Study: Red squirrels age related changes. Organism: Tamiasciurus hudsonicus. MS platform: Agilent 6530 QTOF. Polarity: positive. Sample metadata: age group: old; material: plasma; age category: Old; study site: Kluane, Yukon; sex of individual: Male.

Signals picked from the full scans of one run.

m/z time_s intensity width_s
535.292 1297 6.0e3 4
351.250 1297 5.6e3 20
443.270 1297 3.7e3 8
577.406 1297 3.5e3 4
513.355 1297 1.6e4 4
579.423 1298 1.3e4 3
645.401 1298 5.2e3 4
539.429 1298 5.0e3 4
501.318 1298 4.2e3 6
527.335 1298 3.8e3 6
368.352 1298 2.9e3 3
287.237 1298 8.2e3 4
116.986 1298 4.9e3 34
167.013 1298 4.5e3 36
253.632 1299 1.3e4 4
503.335 1299 1.7e4 5
357.260 1299 1.2e4 4
970.632 1299 3.1e3 3
503.333 1300 1.7e4 5
498.376 1300 3.3e3 4
365.233 1300 5.6e3 4
347.253 1301 7.4e3 2
365.239 1301 5.1e3 8
110.009 1301 2.9e3 36
285.223 1301 6.6e3 4
341.211 1301 6.5e3 6
329.248 1301 2.9e3 4
325.216 1302 1.8e4 4
322.271 1302 7.5e3 4
511.335 1302 3.4e3 8
455.282 1302 1.1e4 4
637.442 1302 3.7e3 3
282.278 1302 3.5e3 3
653.435 1302 3.5e3 4
176.097 1302 3.2e3 4
647.418 1302 3.1e3 4
309.242 1303 1.5e4 3
669.430 1303 1.4e4 3
330.265 1303 1.1e4 4
663.413 1303 1.1e4 3
278.639 1303 1.1e4 4
401.288 1303 1.0e4 4
357.204 1303 8.3e3 4
369.162 1303 8.1e3 4
327.250 1303 6.8e3 3
367.158 1303 5.3e3 4
434.754 1303 4.3e3 3
681.391 1303 3.7e3 4
366.156 1303 3.7e3 4
352.247 1303 3.5e3 3
975.639 1303 3.3e3 3
874.517 1303 3.1e3 3
331.263 1303 2.9e3 2
359.230 1303 2.8e3 15
293.210 1303 1.4e4 5
379.248 1303 1.4e4 4
237.186 1303 5.1e3 3
367.223 1303 4.2e3 3
828.532 1303 3.2e3 3
509.325 1304 9.5e3 4
471.311 1304 7.9e3 3
489.330 1304 3.9e3 5
487.335 1304 3.6e3 5
266.639 1304 3.6e3 4
476.279 1305 1.6e4 3
425.233 1305 9.7e3 3
389.303 1305 8.3e3 3
371.291 1305 7.8e3 4
239.164 1305 7.4e3 4
477.294 1305 4.7e3 5
280.159 1305 4.4e3 3
261.148 1305 3.8e3 3
452.370 1305 3.5e3 4
374.243 1305 3.5e3 7
498.265 1305 3.2e3 3
405.266 1305 3.1e3 2
445.312 1306 1.1e4 4
371.218 1306 6.4e3 4
485.323 1306 4.9e3 5
351.247 1306 1.7e4 8
372.307 1306 3.8e3 2
311.218 1307 5.3e3 4
111.116 1307 1.5e4 3
287.224 1307 7.8e3 4
427.289 1307 5.1e3 4
168.099 1307 3.3e3 4
403.248 1307 3.1e3 8
595.412 1307 3.1e3 3
489.340 1308 8.7e3 4
461.324 1308 8.4e3 6
315.233 1308 6.2e3 4
655.391 1308 3.4e3 2
415.285 1309 1.6e4 4
483.310 1309 6.9e3 4
557.435 1309 3.2e3 4
253.215 1309 3.1e3 11
579.424 1309 8.8e3 3
355.185 1309 4.8e3 8
657.435 1309 4.8e3 2
641.471 1309 4.5e3 3
369.382 1309 3.5e3 4
635.448 1309 3.0e3 10
365.210 1310 1.6e4 2
359.195 1310 1.1e4 3
529.348 1310 9.5e3 3
663.456 1310 8.1e3 3
285.225 1310 7.7e3 2
685.441 1310 6.2e3 2
402.240 1310 5.6e3 4
377.180 1310 4.1e3 3
597.274 1310 3.9e3 3
661.437 1310 3.9e3 3
430.387 1310 3.5e3 5
639.456 1310 3.5e3 3
290.639 1310 3.3e3 4
564.307 1310 1.8e4 3
239.132 1310 1.3e4 2
581.437 1310 1.1e4 3
367.227 1310 9.4e3 3
327.151 1310 9.3e3 4
559.453 1310 9.1e3 3
439.309 1310 7.8e3 3
296.132 1310 7.4e3 3
298.135 1310 7.1e3 3
285.138 1310 6.2e3 3
506.325 1310 5.6e3 4
327.230 1310 5.4e3 5
528.314 1310 3.6e3 5
443.306 1310 3.5e3 4
140.583 1310 3.4e3 4
267.223 1310 2.9e3 4
307.227 1311 1.0e4 6
535.340 1311 9.6e3 3
394.208 1311 7.0e3 3
533.365 1311 6.2e3 4
536.349 1311 3.9e3 2
438.757 1311 3.5e3 3
300.129 1311 3.2e3 4
501.317 1311 3.1e3 9
493.316 1311 2.9e3 5
473.363 1311 1.6e4 3
491.373 1311 1.3e4 3
455.351 1311 1.3e4 3
286.128 1311 3.8e3 4
374.245 1311 2.9e3 7
363.222 1312 1.6e4 3
643.421 1312 8.0e3 4
286.625 1312 6.1e3 4
598.267 1312 5.8e3 4
547.292 1312 5.2e3 3
426.757 1312 4.2e3 3
602.278 1312 4.1e3 4
548.293 1312 3.7e3 4
104.107 1312 3.5e3 4
524.334 1312 3.5e3 4
523.822 1312 3.1e3 2
287.626 1312 8.3e3 4
795.954 1312 6.1e3 3
577.391 1312 4.8e3 4
556.282 1312 4.5e3 3
546.785 1312 4.4e3 3
288.625 1312 4.1e3 3
500.295 1312 3.9e3 4
427.764 1313 1.5e4 3
482.326 1313 1.4e4 4
428.763 1313 3.5e3 4
525.302 1313 1.0e4 3
263.236 1313 8.6e3 9
993.593 1313 4.3e3 3
266.639 1314 1.5e4 6
467.742 1314 8.2e3 3
415.764 1314 4.7e3 5
546.374 1314 4.6e3 3
496.519 1314 4.0e3 7
621.419 1314 3.6e3 4
987.637 1314 3.6e3 3
498.261 1314 1.7e4 4
425.218 1314 8.4e3 3
345.099 1314 5.1e3 4
894.510 1314 3.2e3 3
940.494 1314 3.2e3 3
257.617 1314 3.0e3 3
969.595 1314 2.9e3 2
455.742 1315 9.7e3 4
456.250 1315 5.0e3 3
916.494 1315 4.7e3 4
733.389 1315 4.7e3 4
713.394 1315 3.7e3 3
644.845 1315 3.6e3 3
280.236 1315 3.1e3 4
237.151 1315 3.0e3 4
435.135 1315 3.0e3 3
424.272 1315 2.9e3 3
466.326 1315 2.9e3 4
211.027 1315 1.6e4 4
795.372 1315 1.5e4 2
193.017 1315 1.4e4 4
298.268 1315 1.0e4 3
209.086 1315 9.8e3 4
398.224 1315 9.3e3 2
